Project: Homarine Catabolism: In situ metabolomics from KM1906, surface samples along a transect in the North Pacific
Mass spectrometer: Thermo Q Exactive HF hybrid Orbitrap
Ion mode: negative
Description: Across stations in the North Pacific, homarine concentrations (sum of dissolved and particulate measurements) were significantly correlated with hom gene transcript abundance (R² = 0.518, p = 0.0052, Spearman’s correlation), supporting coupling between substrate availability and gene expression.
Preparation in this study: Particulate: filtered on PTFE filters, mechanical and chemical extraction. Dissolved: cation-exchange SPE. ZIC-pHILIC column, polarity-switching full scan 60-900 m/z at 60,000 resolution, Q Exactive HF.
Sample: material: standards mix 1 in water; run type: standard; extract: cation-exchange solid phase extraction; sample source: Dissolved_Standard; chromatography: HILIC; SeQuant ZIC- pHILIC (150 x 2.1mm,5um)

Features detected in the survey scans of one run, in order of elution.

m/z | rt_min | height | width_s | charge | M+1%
135.035 | 12.62 | 6.0e4 | 26 | - | -
112.998 | 12.62 | 5.7e4 | 7 | - | -
88.987 | 12.64 | 2.5e5 | 53 | - | -
224.930 | 12.64 | 1.3e5 | 45 | - | -
215.128 | 12.64 | 6.6e4 | 7 | - | -
91.029 | 12.65 | 2.3e5 | 5 | - | -
228.932 | 12.65 | 1.6e5 | 20 | - | -
138.942 | 12.65 | 1.4e5 | 52 | - | -
80.011 | 12.65 | 1.3e5 | 104 | - | -
105.045 | 12.65 | 1.2e5 | 6 | - | -
146.024 | 12.65 | 9.6e4 | 81 | - | -
217.072 | 12.65 | 6.6e4 | 7 | - | -
294.904 | 12.65 | 5.3e4 | 9 | - | -
186.933 | 12.67 | 1.6e5 | 51 | - | -
82.029 | 12.67 | 1.2e5 | 24 | - | -
156.943 | 12.67 | 8.5e4 | 26 | - | -
234.921 | 12.67 | 6.2e4 | 9 | - | -
141.000 | 12.69 | 2.2e5 | 40 | - | -
185.118 | 12.69 | 6.0e4 | 8 | - | -
194.939 | 12.70 | 1.3e5 | 25 | - | -
61.001 | 12.72 | 2.6e5 | 8 | - | -
313.811 | 12.72 | 1.0e5 | 126 | - | -
298.914 | 12.72 | 7.3e4 | 17 | - | -
99.008 | 12.72 | 6.1e4 | 5 | - | -
182.009 | 12.72 | 5.6e4 | 45 | - | -
227.032 | 12.75 | 9.9e4 | 27 | - | -
181.013 | 12.75 | 9.2e4 | 42 | - | -
96.976 | 12.77 | 3.7e5 | 10 | - | -
384.957 | 12.77 | 1.0e5 | 22 | - | -
200.173 | 12.77 | 5.9e4 | 17 | - | -
61.036 | 12.78 | 5.5e4 | 12 | - | -
306.980 | 12.81 | 7.6e4 | 12 | - | -
89.023 | 12.83 | 4.4e5 | 24 | - | -
139.937 | 12.83 | 3.0e5 | 22 | - | -
314.966 | 12.84 | 2.0e5 | 18 | - | -
392.943 | 12.84 | 7.6e4 | 6 | - | -
107.043 | 12.84 | 5.9e4 | 5 | - | -
91.021 | 12.86 | 3.4e5 | 166 | - | -
135.017 | 12.86 | 2.3e5 | 15 | - | -
227.036 | 12.86 | 9.1e4 | 7 | - | -
313.969 | 12.86 | 7.4e4 | 10 | - | -
78.958 | 12.87 | 4.8e5 | 28 | - | -
235.991 | 12.87 | 1.7e5 | 14 | - | -
205.867 | 12.87 | 1.3e5 | 25 | - | -
174.946 | 12.87 | 7.7e4 | 17 | - | -
169.123 | 12.87 | 5.3e4 | 31 | - | -
68.013 | 12.89 | 1.8e5 | 8 | - | -
136.051 | 12.89 | 1.6e5 | 7 | - | -
121.051 | 12.89 | 1.2e5 | 20 | - | -
122.035 | 12.89 | 1.0e5 | 30 | - | -
61.017 | 12.89 | 1.0e5 | 6 | - | -
107.024 | 12.89 | 8.6e4 | 14 | - | -
214.080 | 12.92 | 4.1e5 | 40 | - | -
201.077 | 12.92 | 6.5e4 | 5 | - | -
190.972 | 12.94 | 1.3e5 | 15 | - | -
337.000 | 12.94 | 7.6e4 | 9 | - | -
342.956 | 12.94 | 7.4e4 | 14 | - | -
215.128 | 12.94 | 5.9e4 | 11 | - | -
168.990 | 12.95 | 2.7e5 | 17 | - | -
324.946 | 12.95 | 1.2e5 | 17 | - | -
212.954 | 12.95 | 9.4e4 | 12 | - | -
158.016 | 12.95 | 7.6e4 | 9 | - | -
111.019 | 12.95 | 5.7e4 | 8 | - | -
94.992 | 12.98 | 1.5e5 | 36 | - | -
152.985 | 12.98 | 8.0e4 | 51 | - | -
155.107 | 12.98 | 6.2e4 | 9 | - | -
246.968 | 13.00 | 8.9e4 | 12 | - | -
231.124 | 13.00 | 7.6e4 | 31 | - | -
74.024 | 13.02 | 5.5e4 | 8 | - | -
163.024 | 13.03 | 1.6e5 | 48 | - | -
81.045 | 13.03 | 1.0e5 | 9 | - | -
66.009 | 13.03 | 7.8e4 | 9 | - | -
96.976 | 13.05 | 4.2e5 | 10 | - | -
341.109 | 13.06 | 1.4e5 | 55 | - | -
61.017 | 13.06 | 1.1e5 | 6 | - | -
199.097 | 13.06 | 7.0e4 | 39 | - | -
173.045 | 13.08 | 9.7e4 | 41 | - | -
172.142 | 13.08 | 8.4e4 | 37 | - | -
144.975 | 13.08 | 7.7e4 | 37 | - | -
211.912 | 13.08 | 5.9e4 | 6 | - | -
155.946 | 13.09 | 1.6e5 | 37 | - | -
482.102 | 13.09 | 1.4e5 | 9 | - | -
173.957 | 13.11 | 3.7e5 | 34 | - | -
112.998 | 13.11 | 6.9e4 | 22 | - | -
100.039 | 13.11 | 5.9e4 | 18 | - | -
146.985 | 13.12 | 1.4e5 | 42 | - | -
212.132 | 13.12 | 1.1e5 | 26 | - | -
162.066 | 13.12 | 9.4e4 | 11 | - | -
406.902 | 13.12 | 8.7e4 | 45 | - | -
164.035 | 13.12 | 7.2e4 | 34 | - | -
201.077 | 13.12 | 7.0e4 | 35 | - | -
290.902 | 13.12 | 5.9e4 | 8 | - | -
90.009 | 13.12 | 5.4e4 | 7 | - | -
241.996 | 13.14 | 9.6e4 | 61 | - | -
201.113 | 13.14 | 9.5e4 | 38 | - | -
199.007 | 13.14 | 6.9e4 | 6 | - | -
119.034 | 13.14 | 6.8e4 | 6 | - | -
227.035 | 13.15 | 9.6e4 | 14 | - | -
224.930 | 13.15 | 9.5e4 | 22 | - | -
135.029 | 13.15 | 5.3e4 | 21 | - | -
235.953 | 13.17 | 2.3e5 | 35 | - | -
233.924 | 13.17 | 1.0e5 | 35 | - | -
358.881 | 13.17 | 8.7e4 | 27 | - | -
72.008 | 13.17 | 7.6e4 | 11 | - | -
234.932 | 13.17 | 7.0e4 | 16 | - | -
99.008 | 13.17 | 6.5e4 | 27 | - | -
125.899 | 13.19 | 1.8e5 | 56 | - | -
212.018 | 13.19 | 1.1e5 | 26 | - | -
123.901 | 13.20 | 3.7e5 | 93 | - | -
315.808 | 13.20 | 1.0e5 | 172 | - | -
203.129 | 13.20 | 9.3e4 | 73 | - | -
141.091 | 13.20 | 5.9e4 | 13 | - | -
82.040 | 13.22 | 9.5e4 | 32 | - | -
276.932 | 13.22 | 6.9e4 | 19 | - | -
174.954 | 13.23 | 2.5e5 | 37 | - | -
156.996 | 13.23 | 1.0e5 | 94 | - | -
94.029 | 13.23 | 5.9e4 | 9 | - | -
81.045 | 13.25 | 7.6e4 | 8 | - | -
339.200 | 13.25 | 7.5e4 | 74 | - | -
109.040 | 13.27 | 4.8e5 | 6 | - | -
83.024 | 13.27 | 4.6e5 | 6 | - | -
91.029 | 13.27 | 2.7e5 | 8 | - | -
145.051 | 13.27 | 2.4e5 | 5 | - | -
162.959 | 13.27 | 2.0e5 | 79 | - | -
92.024 | 13.27 | 1.8e5 | 6 | - | -
163.062 | 13.27 | 1.7e5 | 8 | - | -
123.055 | 13.27 | 1.2e5 | 36 | - | -
95.024 | 13.27 | 1.1e5 | 33 | - | -
217.072 | 13.27 | 7.1e4 | 26 | - | -
110.035 | 13.27 | 6.7e4 | 14 | - | -
336.899 | 13.28 | 1.5e5 | 37 | - | -
292.892 | 13.28 | 1.4e5 | 28 | - | -
205.071 | 13.28 | 9.1e4 | 23 | - | -
174.961 | 13.28 | 7.2e4 | 22 | - | -
151.039 | 13.28 | 7.2e4 | 28 | - | -
156.943 | 13.30 | 1.1e5 | 19 | - | -
116.034 | 13.30 | 9.1e4 | 39 | - | -
320.896 | 13.30 | 6.1e4 | 11 | - | -
200.986 | 13.31 | 4.4e5 | 38 | - | -
425.081 | 13.31 | 2.1e5 | 11 | - | -
290.119 | 13.31 | 1.1e5 | 16 | - | -
217.108 | 13.31 | 9.2e4 | 56 | - | -
227.033 | 13.31 | 8.5e4 | 12 | - | -
293.176 | 13.31 | 6.7e4 | 14 | - | -
96.976 | 13.33 | 4.0e5 | 7 | - | -
310.902 | 13.33 | 1.6e5 | 35 | - | -
131.035 | 13.33 | 1.6e5 | 7 | - | -
161.081 | 13.33 | 7.4e4 | 42 | - | -
208.934 | 13.33 | 6.2e4 | 19 | - | -
212.958 | 13.34 | 1.1e5 | 33 | - | -
333.080 | 13.34 | 7.4e4 | 12 | - | -
311.097 | 13.36 | 1.4e5 | 12 | - | -
134.972 | 13.36 | 1.0e5 | 72 | - | -
311.169 | 13.36 | 9.8e4 | 34 | - | -
271.105 | 13.36 | 9.2e4 | 22 | - | -
285.244 | 13.36 | 8.8e4 | 36 | - | -
199.134 | 13.36 | 5.5e4 | 6 | - | -
235.121 | 13.37 | 7.7e4 | 47 | - | -
313.931 | 13.39 | 1.8e5 | 30 | - | -
181.014 | 13.39 | 6.8e4 | 7 | - | -
74.024 | 13.39 | 5.9e4 | 16 | - | -
212.834 | 13.39 | 5.9e4 | 19 | - | -
121.051 | 13.40 | 1.3e5 | 19 | - | -
329.022 | 13.42 | 1.4e5 | 14 | - | -
189.040 | 13.42 | 9.3e4 | 18 | - | -
245.139 | 13.42 | 5.3e4 | 7 | - | -
122.967 | 13.44 | 1.6e5 | 46 | - | -
111.019 | 13.44 | 6.7e4 | 23 | - | -
212.132 | 13.45 | 1.2e5 | 16 | - | -
199.097 | 13.45 | 7.7e4 | 7 | - | -
212.015 | 13.45 | 7.4e4 | 6 | - | -
118.040 | 13.47 | 1.5e5 | 7 | - | -
122.035 | 13.47 | 8.5e4 | 14 | - | -
168.980 | 13.48 | 6.8e4 | 41 | - | -
136.941 | 13.48 | 6.6e4 | 7 | - | -
159.029 | 13.50 | 7.0e4 | 32 | - | -
158.016 | 13.50 | 6.6e4 | 7 | - | -
95.975 | 13.50 | 5.3e4 | 7 | - | -
227.035 | 13.51 | 1.0e5 | 25 | - | -
119.034 | 13.51 | 5.9e4 | 20 | - | -
138.066 | 13.51 | 5.7e4 | 7 | - | -
293.176 | 13.51 | 5.3e4 | 7 | - | -
203.056 | 13.53 | 1.4e5 | 25 | - | -
166.957 | 13.53 | 8.3e4 | 39 | - | -
299.259 | 13.53 | 8.1e4 | 8 | - | -
214.189 | 13.53 | 5.7e4 | 6 | - | -
111.936 | 13.54 | 7.1e4 | 11 | - | -
283.630 | 13.54 | 5.7e4 | 15 | - | -
112.998 | 13.56 | 6.1e4 | 10 | - | -
135.035 | 13.56 | 5.8e4 | 11 | - | -
110.035 | 13.56 | 5.6e4 | 6 | - | -
212.017 | 13.57 | 1.1e5 | 9 | - | -
157.011 | 13.59 | 7.6e4 | 13 | - | -
138.986 | 13.59 | 7.0e4 | 14 | - | -
141.937 | 13.59 | 7.0e4 | 28 | - | -
99.008 | 13.59 | 5.6e4 | 16 | - | -
235.121 | 13.59 | 5.6e4 | 9 | - | -
349.018 | 13.61 | 6.3e4 | 7 | - | -
215.083 | 13.61 | 6.0e4 | 7 | - | -
96.976 | 13.62 | 3.5e5 | 7 | - | -
